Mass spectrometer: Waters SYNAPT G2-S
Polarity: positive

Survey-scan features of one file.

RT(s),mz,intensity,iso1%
833,221.914,1.7e2,-
836,172.977,1.8e3,-
836,411.756,1.1e3,-
836,192.931,8.7e2,-
836,219.929,5.6e2,-
836,220.937,3.6e2,-
836,278.341,3.4e2,-
836,224.907,2.9e2,-
836,210.927,2.6e2,-
836,326.865,2.5e2,-
836,305.863,2.1e2,-
836,179.939,2.1e2,-
836,440.826,2.0e2,-
841,307.860,1.6e3,14
841,234.863,1.1e3,-
841,255.882,5.7e2,-
841,322.890,5.7e2,-
841,172.862,5.6e2,-
841,250.957,5.5e2,-
841,216.936,4.3e2,-
841,124.977,4.1e2,-
841,136.464,3.9e2,-
841,210.408,3.7e2,-
841,311.836,3.3e2,-
841,291.864,3.2e2,-
841,228.894,2.6e2,-
841,140.962,2.6e2,-
841,173.961,2.1e2,-
841,521.708,1.4e2,-
844,303.883,7.8e2,-
844,177.902,5.3e2,-
844,211.930,4.8e2,-
844,280.866,4.1e2,-
844,238.936,3.6e2,-
844,261.916,3.1e2,-
844,112.977,2.7e2,-
844,248.359,2.5e2,-
844,119.090,2.1e2,-
844,297.836,1.8e2,-
844,467.812,1.8e2,-
844,379.782,1.8e2,-
849,216.932,3.7e2,-
849,226.395,3.1e2,-
849,174.878,1.9e2,-
853,247.890,1.3e3,-
853,213.888,5.3e2,-
853,183.919,4.4e2,-
853,183.930,2.5e2,-
853,194.948,2.3e2,-
853,341.839,2.1e2,-
853,231.890,1.7e2,-
853,203.904,1.7e2,-
856,258.898,2.6e2,-
856,227.949,2.5e2,-
856,308.855,2.4e2,-
856,480.785,1.7e2,-
856,145.977,1.5e2,-
861,193.949,4.7e2,-
861,211.937,3.7e2,-
864,127.971,2.8e2,-
864,219.936,2.8e2,-
864,271.907,2.3e2,-
864,307.943,1.6e2,-
864,277.889,1.6e2,-
864,265.863,1.2e2,-
869,369.829,2.7e2,-
872,127.976,3.3e2,-
877,325.867,4.5e2,-
877,305.927,2.6e2,-
877,361.820,2.3e2,-
877,368.828,1.8e2,-
880,153.915,3.2e2,-
880,289.914,1.8e2,-
880,363.866,1.5e2,-
